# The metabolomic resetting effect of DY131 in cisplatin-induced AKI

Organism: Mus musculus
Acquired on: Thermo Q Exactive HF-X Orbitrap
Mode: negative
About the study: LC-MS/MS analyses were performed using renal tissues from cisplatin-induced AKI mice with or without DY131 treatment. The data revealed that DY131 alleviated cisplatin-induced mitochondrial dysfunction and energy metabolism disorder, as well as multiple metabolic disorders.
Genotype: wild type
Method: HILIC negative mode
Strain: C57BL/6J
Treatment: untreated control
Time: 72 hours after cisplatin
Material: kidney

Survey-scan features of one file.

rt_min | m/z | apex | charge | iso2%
3.75 | 180.027 | 7.9e4 | - | -
3.75 | 225.168 | 3.2e4 | - | -
3.76 | 152.034 | 9.6e4 | - | -
3.76 | 275.023 | 8.0e4 | - | -
3.76 | 149.968 | 7.3e4 | - | -
3.76 | 183.076 | 6.3e4 | - | -
3.76 | 256.013 | 5.2e4 | - | -
3.76 | 191.978 | 4.7e4 | - | -
3.76 | 78.958 | 2.3e4 | - | -
3.78 | 84.044 | 1.8e5 | - | -
3.79 | 189.112 | 2.5e5 | - | -
3.79 | 476.278 | 2.0e5 | - | -
3.79 | 156.990 | 1.3e5 | - | -
3.79 | 110.035 | 1.1e5 | - | -
3.79 | 225.018 | 5.1e4 | - | -
3.79 | 132.867 | 4.7e4 | - | -
3.79 | 317.110 | 3.3e4 | - | -
3.79 | 127.896 | 3.3e4 | - | -
3.81 | 112.039 | 2.6e5 | - | -
3.81 | 284.267 | 1.9e4 | - | -
3.81 | 71.013 | 1.8e4 | - | -
3.82 | 148.006 | 2.5e5 | - | -
3.82 | 253.092 | 2.9e4 | - | -
3.82 | 415.233 | 2.6e4 | - | -
3.84 | 197.042 | 1.2e5 | - | -
3.84 | 116.933 | 1.1e5 | - | -
3.84 | 450.262 | 1.1e5 | - | -
3.84 | 125.899 | 6.9e4 | - | -
3.84 | 218.006 | 5.3e4 | - | -
3.84 | 80.964 | 5.1e4 | - | -
3.84 | 187.097 | 5.1e4 | - | -
3.84 | 226.996 | 4.7e4 | - | -
3.84 | 107.035 | 4.6e4 | - | -
3.84 | 221.066 | 3.4e4 | - | -
3.84 | 170.023 | 2.5e4 | - | -
3.85 | 128.034 | 2.6e5 | - | -
3.85 | 123.901 | 1.6e5 | - | -
3.85 | 146.965 | 1.0e5 | - | -
3.85 | 85.003 | 9.2e4 | - | -
3.85 | 138.952 | 2.8e4 | - | -
3.85 | 93.008 | 2.0e4 | - | -
3.87 | 190.017 | 7.3e4 | - | -
3.87 | 174.991 | 5.4e4 | - | -
3.87 | 165.076 | 5.3e4 | - | -
3.87 | 203.022 | 4.2e4 | - | -
3.88 | 273.127 | 1.5e5 | - | -
3.88 | 131.994 | 1.5e5 | - | -
3.88 | 160.006 | 1.2e5 | - | -
3.88 | 159.029 | 4.8e4 | - | -
3.90 | 417.118 | 1.5e5 | - | -
3.90 | 157.122 | 1.4e5 | - | -
3.90 | 205.028 | 9.7e4 | - | -
3.90 | 88.039 | 9.7e4 | - | -
3.91 | 117.018 | 2.2e5 | - | -
3.93 | 186.112 | 2.4e5 | - | -
3.93 | 389.938 | 2.1e5 | - | -
3.93 | 171.102 | 1.1e5 | - | -
3.93 | 85.028 | 1.1e5 | - | -
3.94 | 92.024 | 2.4e5 | - | -
3.94 | 114.001 | 1.2e5 | - | -
3.94 | 96.959 | 9.3e4 | - | -
3.96 | 108.019 | 2.6e5 | - | -
3.96 | 138.019 | 1.1e5 | - | -
3.96 | 126.030 | 9.9e4 | - | -
3.97 | 105.978 | 1.3e5 | - | -
4.02 | 145.049 | 1.5e5 | - | -
4.03 | 71.013 | 4.9e4 | - | -
4.05 | 241.092 | 1.4e5 | - | -
4.05 | 249.078 | 1.3e5 | - | -
4.07 | 211.081 | 2.0e5 | - | -
4.08 | 140.009 | 6.6e4 | - | -
4.08 | 95.951 | 6.0e4 | - | -
4.08 | 127.896 | 4.2e4 | - | -
4.10 | 137.023 | 5.4e4 | - | -
4.10 | 158.081 | 4.5e4 | - | -
4.10 | 169.061 | 3.4e4 | - | -
4.11 | 230.996 | 2.0e5 | - | -
4.11 | 114.001 | 7.7e4 | - | -
4.11 | 116.070 | 5.6e4 | - | -
4.11 | 164.034 | 2.6e4 | - | -
4.13 | 158.909 | 3.9e4 | - | -
4.14 | 188.092 | 1.9e5 | - | -
4.14 | 130.086 | 6.1e4 | - | -
4.14 | 226.996 | 3.8e4 | - | -
4.16 | 99.007 | 9.3e4 | - | -
4.16 | 253.217 | 3.1e4 | - | -
4.17 | 129.018 | 7.4e4 | - | -
4.17 | 293.175 | 2.4e4 | - | -
4.19 | 197.092 | 1.5e5 | - | -
4.19 | 109.051 | 7.5e4 | - | -
4.19 | 260.088 | 2.9e4 | - | -
4.19 | 165.054 | 2.7e4 | - | -
4.19 | 280.236 | 1.9e4 | - | -
4.20 | 143.045 | 2.4e5 | - | -
4.20 | 269.054 | 1.7e5 | - | -
4.20 | 233.077 | 1.7e5 | - | -
4.20 | 308.077 | 1.3e5 | - | -
4.20 | 138.018 | 1.2e5 | - | -
4.20 | 133.015 | 1.2e5 | - | -
4.20 | 114.018 | 7.4e4 | - | -
